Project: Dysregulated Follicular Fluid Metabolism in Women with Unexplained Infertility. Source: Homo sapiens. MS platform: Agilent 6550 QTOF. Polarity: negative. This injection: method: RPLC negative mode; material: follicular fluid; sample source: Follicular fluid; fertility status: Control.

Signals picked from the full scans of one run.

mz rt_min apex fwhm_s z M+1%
154.945 20.53 6.5e2 18 - -
228.858 20.53 4.2e2 35 - -
232.986 20.53 3.5e2 14 - -
270.797 20.53 3.3e2 16 - -
312.879 20.55 9.6e2 51 - -
262.779 20.55 5.7e2 6 - -
230.903 20.55 3.2e2 6 - -
220.984 20.57 5.3e2 24 - -
258.918 20.57 3.5e2 18 - -
133.886 20.57 2.6e2 8 - -
172.956 20.58 6.6e2 29 - -
157.907 20.58 4.5e2 24 - -
190.886 20.58 3.8e2 24 - -
204.824 20.60 4.9e2 28 - -
170.987 20.60 4.8e2 11 - -
280.985 20.60 4.2e2 19 - -
126.903 20.60 4.0e2 18 - -
186.872 20.62 4.7e2 10 - -
228.989 20.62 3.3e2 9 - -
256.821 20.63 5.9e2 67 - -
204.988 20.63 5.7e2 43 - -
260.785 20.63 3.4e2 6 - -
208.901 20.67 8.4e2 130 - -
230.985 20.67 5.2e2 42 - -
311.881 20.67 4.3e2 12 - -
297.821 20.67 3.1e2 22 - -
180.858 20.69 3.1e2 12 - -
152.881 20.70 8.0e2 47 - -
179.838 20.72 5.6e2 7 - -
232.982 20.72 4.2e2 8 - -
170.943 20.75 6.0e2 8 - -
216.987 20.75 3.1e2 10 - -
137.023 20.75 2.9e2 7 - -
131.886 20.79 7.1e2 16 - -
135.893 20.79 4.5e2 79 - -
180.987 20.81 5.5e2 37 - -
177.839 20.81 4.6e2 8 - -
216.990 20.81 3.3e2 13 - -
217.847 20.82 6.2e2 8 - -
204.824 20.82 5.4e2 15 - -
179.840 20.82 4.1e2 8 - -
154.991 20.86 5.1e2 16 - -
264.780 20.86 5.1e2 45 - -
253.825 20.86 4.0e2 9 - -
268.910 20.88 3.4e2 11 - -
316.876 20.88 3.0e2 14 - -
274.993 20.89 3.9e2 10 - -
202.959 20.89 3.7e2 15 - -
130.991 20.91 6.4e2 46 - -
286.991 20.91 4.2e2 6 - -
282.979 20.91 3.6e2 16 - -
125.872 20.93 3.9e2 26 - -
228.989 20.93 3.5e2 13 - -
232.921 20.94 9.6e2 27 - -
272.904 20.94 5.2e2 18 - -
112.905 20.94 4.8e2 17 - -
218.929 20.96 5.1e2 34 - -
261.813 20.96 3.9e2 11 - -
175.835 20.96 3.6e2 10 - -
177.843 20.98 4.6e2 5 - -
157.904 20.98 4.4e2 9 - -
182.954 20.98 4.1e2 12 - -
158.919 20.99 7.4e2 92 - -
266.797 20.99 3.8e2 11 - -
260.786 21.01 4.0e2 21 - -
192.988 21.04 7.4e2 15 - -
168.947 21.04 3.8e2 14 - -
117.928 21.04 3.2e2 7 - -
408.897 21.06 4.8e2 23 - -
170.943 21.06 4.2e2 34 - -
184.949 21.06 2.9e2 10 - -
311.881 21.06 2.9e2 9 - -
164.925 21.08 5.5e2 36 - -
230.901 21.08 5.1e2 23 - -
232.985 21.08 4.8e2 9 - -
228.860 21.08 4.2e2 17 - -
348.887 21.09 6.7e2 103 - -
268.799 21.09 4.5e2 80 - -
310.878 21.11 4.5e2 34 - -
316.875 21.11 3.0e2 11 - -
136.862 21.13 6.1e2 17 - -
258.819 21.13 5.5e2 20 - -
280.986 21.13 4.7e2 7 - -
126.904 21.13 4.7e2 7 - -
254.937 21.14 7.2e2 19 - -
170.988 21.14 4.8e2 31 - -
258.919 21.14 3.8e2 23 - -
297.821 21.16 3.9e2 25 - -
200.920 21.16 3.8e2 13 - -
216.920 21.16 2.9e2 8 - -
118.028 21.18 5.5e2 137 - -
158.950 21.18 5.0e2 24 - -
192.884 21.19 7.4e2 44 - -
134.917 21.19 6.5e2 20 - -
212.893 21.23 4.7e2 34 - -
177.841 21.23 4.2e2 13 - -
232.923 21.25 1.0e3 33 - -
312.881 21.25 8.8e2 12 - -
242.985 21.25 5.8e2 35 - -
264.991 21.25 4.2e2 11 - -
266.797 21.25 3.6e2 8 - -
180.987 21.26 6.2e2 13 - -
272.902 21.26 4.1e2 11 - -
134.865 21.28 1.3e3 43 - -
152.881 21.28 7.4e2 61 - -
310.914 21.28 4.5e2 10 - -
408.898 21.28 3.6e2 20 - -
198.954 21.30 5.7e2 12 - -
122.893 21.30 4.5e2 46 - -
253.824 21.30 4.0e2 20 - -
176.915 21.31 3.4e2 12 - -
252.942 21.33 4.8e2 35 - -
311.882 21.33 4.6e2 16 - -
125.871 21.33 3.3e2 18 - -
172.926 21.35 1.2e3 14 - -
129.891 21.35 9.0e2 103 - -
230.899 21.35 5.7e2 13 - -
264.781 21.35 3.8e2 24 - -
171.019 21.35 3.2e2 13 - -
254.934 21.39 6.1e2 10 - -
126.903 21.39 3.8e2 18 - -
202.800 21.39 3.7e2 16 - -
228.858 21.46 3.5e2 12 - -
237.090 21.48 4.7e2 76 - -
261.814 21.48 3.9e2 12 - -
154.947 21.50 8.6e2 68 - -
230.985 21.50 5.4e2 12 - -
190.891 21.51 5.3e2 11 - -
115.919 21.51 5.0e2 48 - -
306.999 21.51 3.6e2 7 - -
202.827 21.51 3.5e2 8 - -
254.986 21.53 4.6e2 14 - -
248.995 21.55 3.5e2 14 - -
204.824 21.56 4.6e2 25 - -
130.990 21.60 5.0e2 24 - -
232.984 21.60 4.5e2 24 - -
141.867 21.60 3.1e2 9 - -
173.840 21.64 7.3e2 40 - -
157.862 21.65 8.2e2 62 - -
143.881 21.65 5.3e2 9 - -
204.989 21.67 5.5e2 39 - -
175.838 21.67 5.5e2 103 - -
216.989 21.67 3.6e2 11 - -
268.984 21.67 3.1e2 8 - -
256.821 21.69 6.0e2 40 - -
135.892 21.69 4.8e2 48 - -
260.786 21.69 3.5e2 21 - -
264.985 21.69 3.0e2 18 - -
266.799 21.70 4.1e2 28 - -
220.982 21.70 3.6e2 9 - -
194.989 21.70 2.8e2 20 - -
224.994 21.72 4.7e2 10 - -
176.914 21.72 4.2e2 19 - -
136.863 21.74 6.0e2 56 - -
280.983 21.74 5.4e2 25 - -
170.987 21.74 4.7e2 21 - -
154.992 21.74 3.6e2 9 - -
154.959 21.75 5.7e2 12 - -
230.899 21.75 4.1e2 17 - -
286.912 21.75 2.8e2 10 - -
164.926 21.79 5.1e2 7 - -
179.840 21.79 4.5e2 30 - -
165.834 21.79 4.1e2 13 - -
256.763 21.79 3.9e2 13 - -
311.881 21.79 3.7e2 18 - -
141.868 21.81 4.6e2 9 - -
313.881 21.81 3.9e2 11 - -
178.855 21.81 3.0e2 13 - -
186.872 21.82 5.1e2 23 - -
125.872 21.82 4.4e2 23 - -
115.919 21.82 4.1e2 14 - -
202.802 21.82 3.8e2 10 - -
216.922 21.82 3.0e2 10 - -
134.916 21.86 6.8e2 11 - -
112.904 21.86 6.3e2 83 - -
256.821 21.88 6.4e2 28 - -
222.841 21.88 5.8e2 67 - -
260.781 21.90 4.3e2 17 - -
266.777 21.90 3.5e2 11 - -
270.864 21.90 3.4e2 18 - -
158.950 21.91 4.2e2 13 - -
254.769 21.91 4.1e2 7 - -
182.953 21.93 5.1e2 22 - -
310.880 21.93 4.9e2 35 - -
218.988 21.93 3.5e2 15 - -
232.921 21.95 1.0e3 48 - -
135.894 21.95 6.1e2 7 - -
408.898 21.95 5.4e2 37 - -
254.937 21.98 6.2e2 56 - -
264.781 21.98 5.2e2 7 - -
253.822 21.98 4.8e2 16 - -
170.983 21.98 4.0e2 18 - -
310.913 21.98 3.5e2 21 - -
133.885 21.98 3.4e2 9 - -
192.886 22.00 8.5e2 25 - -
272.906 22.00 3.8e2 29 - -
270.796 22.01 3.6e2 10 - -
252.941 22.03 4.8e2 39 - -
232.925 22.05 9.5e2 11 - -
266.985 22.06 4.6e2 39 - -
272.902 22.06 4.3e2 19 - -
203.794 22.08 7.0e2 15 - -
212.891 22.08 5.0e2 15 - -
258.819 22.08 5.0e2 22 - -
165.837 22.08 4.2e2 20 - -
313.877 22.08 3.3e2 6 - -
264.987 22.10 5.0e2 19 - -
170.944 22.10 5.0e2 38 - -
176.918 22.10 4.7e2 11 - -
154.993 22.10 3.5e2 12 - -
171.016 22.11 4.1e2 8 - -
228.858 22.11 3.3e2 7 - -
208.903 22.13 1.0e3 9 - -
177.843 22.13 7.1e2 9 - -
254.769 22.13 4.4e2 14 - -
254.985 22.13 4.2e2 17 - -
163.838 22.17 1.4e3 75 - -
186.873 22.17 4.7e2 20 - -
341.004 22.17 3.3e2 11 - -
146.985 22.17 3.0e2 9 - -
190.890 22.18 5.3e2 28 - -
230.903 22.18 4.9e2 16 - -
154.957 22.20 6.6e2 21 - -
244.985 22.20 3.1e2 6 - -
299.819 22.20 3.1e2 5 - -
220.926 22.22 4.9e2 33 - -
160.914 22.23 5.7e2 53 - -
264.781 22.23 5.0e2 7 - -
144.945 22.23 3.7e2 16 - -
165.836 22.25 4.8e2 14 - -
268.910 22.25 4.3e2 39 - -
194.924 22.27 5.7e2 7 - -
237.090 22.27 4.6e2 17 - -
248.996 22.27 3.9e2 9 - -
115.920 22.28 8.5e2 21 - -
180.984 22.28 6.9e2 29 - -
168.948 22.28 6.2e2 38 - -
192.883 22.30 5.1e2 10 - -
190.889 22.30 4.4e2 18 - -
143.885 22.35 1.1e3 52 - -
138.917 22.35 7.5e2 8 - -
311.881 22.35 4.1e2 16 - -
180.858 22.40 4.5e2 14 - -
261.813 22.40 4.0e2 10 - -
154.949 22.42 8.1e2 15 - -
332.917 22.42 5.5e2 37 - -
164.925 22.44 4.6e2 47 - -
331.920 22.44 4.4e2 10 - -
313.878 22.44 3.3e2 11 - -
212.890 22.44 3.3e2 5 - -
200.921 22.45 4.6e2 9 - -
130.992 22.45 4.4e2 20 - -
254.938 22.47 5.9e2 29 - -
177.839 22.49 4.4e2 23 - -
192.985 22.49 3.7e2 15 - -
204.823 22.49 3.6e2 32 - -
254.767 22.50 5.5e2 20 - -
220.983 22.50 3.9e2 20 - -
260.787 22.50 3.4e2 10 - -
126.902 22.50 3.0e2 8 - -
232.925 22.54 1.0e3 15 - -
179.841 22.54 4.7e2 7 - -
170.987 22.54 4.3e2 18 - -
310.912 22.56 4.5e2 9 - -
214.922 22.56 3.3e2 9 - -
176.917 22.57 4.4e2 9 - -
216.920 22.57 4.1e2 9 - -
314.988 22.57 3.0e2 10 - -
268.799 22.59 4.5e2 19 - -
320.741 22.59 2.9e2 10 - -
254.986 22.61 5.0e2 11 - -
314.877 22.62 6.3e2 17 - -
237.089 22.62 4.0e2 13 - -
230.989 22.64 6.5e2 16 - -
164.927 22.66 4.2e2 12 - -
208.901 22.67 1.0e3 25 - -
112.906 22.67 5.5e2 18 - -
311.882 22.67 4.7e2 11 - -
202.826 22.67 4.5e2 11 - -
204.989 22.69 5.5e2 24 - -
138.917 22.69 5.3e2 7 - -
126.903 22.69 3.2e2 10 - -
152.977 22.73 4.0e2 6 - -
214.926 22.73 3.6e2 6 - -
110.907 22.74 9.6e2 78 - -
170.986 22.74 4.1e2 17 - -
144.944 22.74 4.0e2 13 - -
310.883 22.74 3.7e2 6 - -
256.821 22.76 6.2e2 17 - -
118.028 22.78 5.2e2 8 - -
194.882 22.78 3.8e2 8 - -
297.819 22.78 3.6e2 8 - -
286.992 22.79 4.1e2 13 - -
316.876 22.79 3.5e2 11 - -
256.763 22.81 5.4e2 8 - -
182.956 22.81 4.2e2 10 - -
232.925 22.85 1.1e3 11 - -
177.843 22.85 6.0e2 8 - -
202.829 22.85 2.6e2 8 - -
190.891 22.88 4.6e2 11 - -
